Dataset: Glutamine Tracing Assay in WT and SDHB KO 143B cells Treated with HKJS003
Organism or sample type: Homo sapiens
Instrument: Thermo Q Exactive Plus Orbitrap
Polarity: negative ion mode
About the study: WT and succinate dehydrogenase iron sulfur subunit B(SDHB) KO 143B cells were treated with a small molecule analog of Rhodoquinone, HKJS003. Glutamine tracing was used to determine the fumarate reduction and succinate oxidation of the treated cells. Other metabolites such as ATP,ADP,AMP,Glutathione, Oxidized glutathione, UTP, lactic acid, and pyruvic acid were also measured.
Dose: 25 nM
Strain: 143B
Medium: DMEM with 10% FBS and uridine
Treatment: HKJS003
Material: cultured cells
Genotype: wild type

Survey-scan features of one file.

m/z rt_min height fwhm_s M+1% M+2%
106.040 0.11 8.5e6 4 - -
80.964 0.28 7.0e5 6 - -
93.033 0.28 4.7e5 6 9 -
106.040 0.42 1.0e7 4 - -
83.024 0.42 2.8e6 20 - -
91.029 0.42 1.0e6 57 - -
143.107 0.42 8.1e5 29 - -
166.054 0.42 8.1e5 9 - -
80.964 0.42 7.4e5 19 - -
98.024 0.42 5.6e5 170 - -
150.066 0.42 5.4e5 31 8 -
93.033 0.47 5.1e5 79 - -
166.053 0.62 8.3e5 15 - -
85.998 0.64 7.2e5 91 - -
106.040 0.67 7.9e6 18 - -
109.040 0.67 1.6e6 9 - -
80.964 0.67 7.1e5 13 - -
150.066 0.67 4.2e5 7 - -
135.970 0.84 1.0e6 38 - -
166.053 0.89 8.5e5 9 - -
109.040 0.91 1.7e6 10 - -
136.051 0.91 5.0e5 18 - -
150.066 0.94 4.2e5 47 - -
80.964 0.96 7.2e5 25 - -
166.053 1.03 8.2e5 9 - -
136.051 1.11 3.9e5 12 - -
166.053 1.20 8.3e5 13 - -
136.051 1.40 3.4e5 6 - -
106.040 1.52 7.7e6 7 - -
166.054 1.52 8.1e5 20 - -
136.051 1.52 4.2e5 7 - -
106.040 1.59 7.7e6 7 - -
107.024 1.69 4.9e5 28 - -
146.965 1.69 3.8e5 96 - -
773.536 1.89 1.5e6 10 49 24
819.520 1.89 1.2e6 9 49 27
745.505 1.89 5.8e5 10 - -
747.520 1.91 1.1e6 9 50 26
465.305 1.91 5.1e5 7 28 -
473.283 1.91 1.5e6 8 30 5
885.551 1.93 1.1e6 9 56 -
883.536 1.93 9.2e5 7 57 -
861.552 1.93 7.2e5 9 45 30
105.045 1.93 6.2e5 80 - -
136.051 1.93 5.6e5 29 - -
786.531 1.93 5.5e5 7 47 -
353.201 1.93 5.5e5 7 18 -
788.548 1.93 5.1e5 9 45 28
760.516 1.93 5.0e5 9 48 32
764.525 1.93 4.7e5 6 45 -
746.511 1.93 4.3e5 12 - -
421.227 1.93 4.0e5 8 26 -
265.148 1.94 4.5e6 7 12 5
309.175 1.94 9.3e5 7 17 -
313.165 1.94 4.5e5 10 19 -
297.153 1.96 4.1e6 10 16 -
309.280 1.96 4.7e5 7 19 -
722.515 1.96 4.2e5 17 46 14
388.253 1.96 5.1e5 8 20 6
281.249 1.99 5.9e6 10 19 -
269.249 1.99 1.2e6 10 20 -
255.233 2.01 2.1e7 11 18 2
248.080 2.01 1.4e6 10 33 -
267.233 2.01 1.2e6 8 17 -
279.233 2.01 1.1e6 9 21 -
868.573 2.01 3.8e5 13 46 -
509.289 2.01 3.6e5 9 31 -
253.218 2.01 6.2e6 9 17 2
241.217 2.03 2.4e6 9 16 2
239.202 2.03 5.9e5 7 21 -
341.306 2.03 3.6e5 10 24 -
227.201 2.05 3.4e6 9 15 2
820.573 2.05 2.2e6 32 - -
792.542 2.05 1.9e6 17 41 23
374.245 2.05 1.7e6 9 21 4
846.589 2.05 1.6e6 26 49 -
818.558 2.05 1.5e6 16 47 -
225.186 2.05 7.3e5 8 15 -
343.322 2.05 5.7e5 10 23 8
804.578 2.05 5.5e5 29 41 -
822.579 2.05 5.0e5 32 - -
844.573 2.05 4.8e5 17 - -
671.467 2.05 4.8e5 17 - -
239.238 2.05 4.8e5 9 17 -
776.547 2.05 4.0e5 17 48 -
830.594 2.05 3.7e5 22 51 -
315.291 2.06 9.5e5 9 20 6
236.096 2.06 4.9e5 9 8 5
213.186 2.08 6.1e5 11 17 -
778.562 2.08 4.8e5 24 - -
352.077 2.08 3.4e5 9 20 -
673.482 2.08 4.5e5 30 43 -
645.451 2.08 3.9e5 17 41 21
199.170 2.10 1.1e6 13 14 -
848.599 2.13 3.4e5 35 36 -
821.576 2.15 9.5e5 33 - -
522.285 2.15 5.8e5 9 24 7
524.300 2.15 3.4e5 10 26 8
806.593 2.17 5.5e5 36 - -
597.306 2.20 8.0e5 9 30 -
599.322 2.20 6.6e5 10 33 12
329.191 2.20 3.8e5 7 21 -
480.311 2.20 5.5e5 10 24 8
157.123 2.22 4.7e6 315 - -
478.295 2.23 5.6e5 9 25 -
763.563 2.25 5.9e5 25 - -
436.284 2.25 3.4e5 10 21 -
289.102 2.25 4.5e6 7 16 4
584.358 2.25 1.1e6 10 33 12
568.363 2.25 4.1e5 11 34 -
192.048 2.27 2.3e7 9 11 5
333.092 2.27 1.4e7 7 17 5
106.040 2.27 1.2e7 30 - -
131.035 2.27 1.4e6 12 - -
134.035 2.27 1.0e6 77 - -
90.009 2.27 4.9e5 13 - -
172.062 2.27 4.0e5 12 - -
582.342 2.27 1.9e6 9 28 -
570.379 2.27 4.1e5 10 34 10
143.107 2.29 9.7e5 134 - -
435.252 2.29 6.4e5 10 - -
556.327 2.30 2.5e6 10 29 14
409.237 2.30 8.0e5 10 19 14
540.332 2.30 5.4e5 9 24 -
542.348 2.34 1.1e6 9 27 12
285.126 2.49 7.3e5 4 14 -
129.055 2.51 2.0e7 7 6 1
236.093 2.51 1.6e6 4 12 -
526.166 2.51 6.0e5 4 31 -
202.108 2.53 1.7e6 6 9 -
192.066 2.73 3.4e5 31 - -
106.040 2.88 5.0e6 20 - -
115.039 2.95 1.6e6 26 5 -
143.107 3.07 7.9e5 9 - -
190.054 3.17 9.0e5 28 - -
166.054 3.19 8.8e5 97 - -
135.011 3.22 3.5e5 16 9 -
107.035 3.29 1.0e6 6 - -
353.049 3.31 1.9e6 12 20 5
106.040 3.41 7.2e6 25 - -
183.066 3.63 7.8e5 15 9 -
116.927 3.63 6.1e5 130 - -
107.035 3.70 5.6e6 22 - -
118.040 3.70 1.2e6 20 - -
93.033 3.78 5.7e5 145 - -
168.066 3.87 1.2e6 16 - -
83.024 3.94 4.1e6 30 - -
109.040 3.94 3.6e6 78 - -
91.029 3.94 1.9e6 55 - -
120.056 3.94 1.4e6 26 - -
82.029 3.94 1.4e6 42 - -
148.051 3.94 1.2e6 31 - -
136.051 3.94 1.0e6 78 5 6
107.043 3.94 9.4e5 62 - -
82.040 3.94 7.8e5 44 - -
114.019 3.94 5.9e5 117 - -
86.023 3.94 5.7e5 120 - -
76.003 3.94 5.6e5 10 - -
95.024 3.94 5.5e5 87 - -
96.055 3.94 3.7e5 119 - -
128.034 3.97 1.6e6 128 - -
111.019 4.09 4.4e6 15 5 -
134.046 4.26 5.9e5 107 - -
87.007 4.31 1.1e6 19 - -
220.101 4.36 5.7e5 18 17 -
120.056 4.38 1.4e6 26 - -
146.081 4.48 3.6e5 22 - -
240.085 4.50 5.7e5 21 - -
218.103 4.52 2.8e7 20 10 1
281.099 4.52 9.4e5 23 - -
437.215 4.53 9.4e5 16 - -
135.970 4.55 1.0e6 238 - -
307.113 4.55 3.4e5 26 17 -
80.964 4.57 7.7e5 241 - -
88.039 4.67 4.9e5 29 - -
181.050 4.77 8.8e5 17 9 -
130.050 4.79 3.4e5 22 - -
190.072 4.84 1.3e6 17 10 -
164.071 4.89 2.0e7 14 10 -
306.058 4.89 2.8e6 15 - -
243.062 4.89 5.0e6 14 10 -
408.142 4.89 1.5e6 11 19 4
279.039 4.89 7.1e5 13 10 35
111.019 4.91 2.7e6 17 5 -
147.044 4.91 7.2e5 13 11 -
89.023 5.00 5.6e6 4 - -
120.056 5.03 1.5e6 43 - -
107.035 5.05 8.0e6 70 - -
121.051 5.05 1.3e6 50 6 -
106.040 5.08 1.7e7 19 5 -
109.040 5.08 3.7e6 24 - -
91.029 5.08 1.8e6 63 7 -
118.040 5.08 1.6e6 91 - -
130.040 5.08 1.5e6 106 - -
82.029 5.08 1.3e6 35 - -
136.051 5.08 1.1e6 29 - -
81.045 5.08 6.7e5 53 - -
108.056 5.08 3.6e5 105 - -
89.023 5.10 4.4e7 6 - -
89.023 5.20 1.3e8 10 - -
122.035 5.22 1.0e6 62 - -
225.089 5.22 3.9e5 16 18 -
187.041 5.25 7.0e6 12 7 1
186.045 5.25 1.8e6 10 - -
91.027 5.25 9.5e5 17 - -
88.996 5.25 4.0e5 6 - -
89.018 5.25 3.5e5 6 - -
90.026 5.29 4.6e6 17 - -
87.008 5.29 7.0e5 23 - -
89.023 5.32 1.2e8 9 0 -
131.090 5.34 1.3e6 6 - -
109.040 5.36 3.5e6 34 - -
136.051 5.36 1.1e6 7 6 -
213.089 5.36 5.2e5 183 - -
130.086 5.41 2.2e7 33 7 -
146.965 5.41 1.1e6 14 - -
120.056 5.44 1.6e6 30 - -
130.040 5.48 1.7e6 26 - -
225.089 5.48 4.4e5 4 - -
89.023 5.51 2.0e7 11 - -
224.094 5.58 6.1e6 17 3 1
143.107 5.65 8.6e5 240 - -
134.048 5.68 1.5e7 16 - -
128.034 5.68 6.6e6 17 6 -
133.051 5.68 1.7e6 29 - -
133.045 5.68 7.0e5 16 - -
156.030 5.68 3.8e5 16 - -
115.075 5.70 7.2e5 16 - -
131.083 5.75 4.1e6 34 - -
89.023 5.77 1.0e7 13 - -
106.040 5.80 1.6e7 11 - -
148.043 5.80 4.9e6 7 - -
117.020 5.80 3.5e5 6 - -
322.009 5.82 3.4e5 13 - -
149.046 5.87 7.3e5 35 - -
106.040 5.89 1.6e7 6 - -
203.082 5.89 3.3e6 16 12 -
134.048 5.89 1.5e6 6 - -
194.083 5.89 9.8e5 14 - -
225.064 5.89 3.7e5 14 - -
146.045 5.99 3.6e6 14 6 -
106.040 6.06 1.8e7 17 6 2
89.023 6.06 6.6e6 9 - -
109.040 6.06 4.4e6 42 6 -
132.056 6.06 4.3e6 191 - -
83.024 6.06 4.0e6 59 5 -
145.051 6.06 3.5e6 72 9 -
148.051 6.06 1.8e6 42 9 -
92.024 6.06 1.7e6 58 - -
82.029 6.06 1.7e6 42 - -
171.067 6.06 1.6e6 170 10 -
122.035 6.06 1.6e6 30 6 -
134.035 6.06 1.5e6 137 7 -
120.056 6.06 1.5e6 29 - -
130.040 6.06 1.4e6 53 - -
136.051 6.06 1.4e6 30 6 -
121.051 6.06 1.4e6 120 4 -
105.045 6.06 1.3e6 191 - -
163.062 6.06 1.3e6 36 8 -
159.067 6.06 1.2e6 147 - -
123.055 6.06 1.1e6 191 6 -
150.066 6.06 1.1e6 137 7 -
186.078 6.06 1.0e6 81 11 8
107.024 6.06 1.0e6 30 - -
175.062 6.06 9.2e5 30 8 -
124.051 6.06 9.2e5 59 - -
82.040 6.06 9.1e5 61 - -
147.067 6.06 8.6e5 72 7 7
98.024 6.06 8.5e5 288 - -
99.019 6.06 8.5e5 26 - -
108.019 6.06 8.4e5 14 - -
110.035 6.06 7.8e5 58 - -
81.045 6.06 7.7e5 42 - -
137.035 6.06 7.7e5 25 - -
162.066 6.06 7.5e5 148 - -
93.008 6.06 7.2e5 16 - -
95.024 6.06 7.1e5 46 - -
144.056 6.06 6.7e5 185 - -
198.078 6.06 6.6e5 82 - -
125.035 6.06 6.4e5 42 - -
76.003 6.06 6.2e5 9 - -
146.071 6.06 5.9e5 30 - -
173.083 6.06 5.7e5 43 - -
138.066 6.06 5.7e5 43 - -
94.003 6.06 5.5e5 7 - -
161.046 6.06 5.0e5 25 - -
146.035 6.06 4.9e5 173 - -
74.023 6.06 4.8e5 46 - -
116.024 6.06 4.7e5 48 - -
116.034 6.06 4.4e5 17 - -
210.078 6.06 4.2e5 71 - -
119.024 6.06 4.2e5 43 - -
216.089 6.06 4.2e5 36 - -
134.071 6.06 4.1e5 46 - -
184.062 6.06 4.1e5 30 - -
111.055 6.06 3.9e5 61 - -
115.014 6.06 3.9e5 7 - -
164.046 6.06 3.9e5 16 - -
123.019 6.06 3.8e5 49 - -
158.046 6.06 3.7e5 56 - -
138.030 6.06 3.7e5 25 - -
97.040 6.06 3.6e5 61 - -
214.073 6.06 3.6e5 30 - -
150.030 6.06 3.6e5 42 - -
201.078 6.06 3.5e5 43 - -
212.094 6.06 3.5e5 84 - -
107.035 6.08 7.5e6 53 5 -
131.035 6.08 2.3e6 30 7 -
157.051 6.08 1.7e6 111 - -
90.009 6.08 8.5e5 46 - -
172.062 6.08 6.5e5 30 - -
189.078 6.08 6.4e5 72 - -
177.077 6.08 5.8e5 135 - -
187.062 6.08 5.5e5 30 - -
202.073 6.08 5.3e5 30 - -
160.051 6.08 4.9e5 43 - -
173.046 6.08 4.9e5 72 - -
117.020 6.08 4.3e5 13 - -
165.077 6.08 3.5e5 178 - -
200.094 6.08 3.4e5 30 - -
120.056 6.16 1.3e6 7 7 -
91.029 6.20 1.9e6 9 - -
128.034 6.20 1.2e6 7 - -
166.054 6.23 1.1e6 225 - -
243.062 6.30 5.2e5 13 12 -
91.029 6.40 1.4e6 12 - -
151.025 6.42 1.8e6 14 5 -
154.947 6.52 3.6e5 84 - -
116.071 6.54 1.3e7 16 6 -
130.086 6.54 2.6e6 48 - -
117.068 6.54 1.2e6 13 - -
172.957 6.57 1.1e6 84 - -
120.056 6.59 1.4e6 29 - -
185.083 6.59 3.7e5 148 - -
156.056 6.59 3.5e5 10 - -
91.029 6.61 1.4e6 9 - -
106.040 6.69 1.2e7 9 - -
91.029 6.69 1.3e6 9 - -
114.055 6.81 3.7e6 14 6 3
119.072 6.81 1.6e6 14 - -
120.069 6.81 1.4e6 14 - -
146.965 6.81 5.6e5 36 - -
115.052 6.81 4.6e5 14 17 14
129.091 6.83 8.0e5 102 11 -
399.097 6.83 3.5e5 13 - -
180.066 6.85 1.8e7 14 11 -
383.123 6.85 2.6e6 11 20 3
136.051 6.85 1.1e6 17 - -
81.045 6.85 6.3e5 36 - -
117.020 6.85 3.5e5 20 - -
354.032 6.86 9.1e5 13 16 6
265.045 6.86 6.8e5 14 11 -
405.105 6.88 3.9e5 16 - -
202.048 6.90 1.1e6 23 - -
94.979 6.93 4.1e6 189 - -
76.969 6.95 7.3e5 189 - -
115.075 7.00 7.0e5 118 - -
136.051 7.05 9.9e5 6 - -
166.054 7.07 9.7e5 20 - -
91.029 7.09 8.9e5 4 - -
135.029 7.17 4.3e6 13 4 -
117.020 7.24 3.8e5 10 - -
106.040 7.26 1.6e7 7 - -
167.020 7.26 2.4e6 9 - -
91.029 7.26 1.6e6 10 - -
118.040 7.26 1.6e6 14 7 -
120.056 7.26 1.4e6 14 5 -
136.051 7.26 1.2e6 9 7 -
133.040 7.26 4.7e5 9 - -
164.038 7.26 3.4e5 14 - -
156.056 7.26 3.4e5 7 - -
367.105 7.29 6.7e5 13 14 -
179.055 7.34 9.9e5 14 - -
215.032 7.36 1.4e7 12 7 36
134.894 7.38 6.9e5 32 - -
80.916 7.38 4.9e5 16 - -
282.034 7.38 4.1e5 9 - -
78.918 7.38 3.8e5 19 - -
283.030 7.39 1.6e6 9 6 4
319.007 7.39 7.4e5 9 14 45
361.008 7.39 6.1e5 7 14 -
163.839 7.41 2.5e6 25 - -
208.934 7.43 3.8e6 22 - -
245.043 7.43 2.5e6 11 7 1
164.839 7.43 1.8e6 20 - -
210.931 7.43 1.5e6 22 - -
91.029 7.43 9.5e5 16 - -
168.831 7.43 3.6e5 20 - -
106.040 7.46 1.2e7 7 - -
128.891 7.46 2.9e6 6 - -
162.842 7.46 1.9e6 20 - -
167.833 7.46 7.9e5 23 - -
166.835 7.46 7.6e5 20 - -
330.919 7.46 8.5e5 16 26 -
197.807 7.48 1.5e6 16 - -
160.841 7.48 1.1e6 27 - -
195.810 7.48 1.0e6 30 - -
162.838 7.48 9.5e5 29 - -
199.804 7.48 6.9e5 16 21 26
157.036 7.50 1.9e6 16 4 -
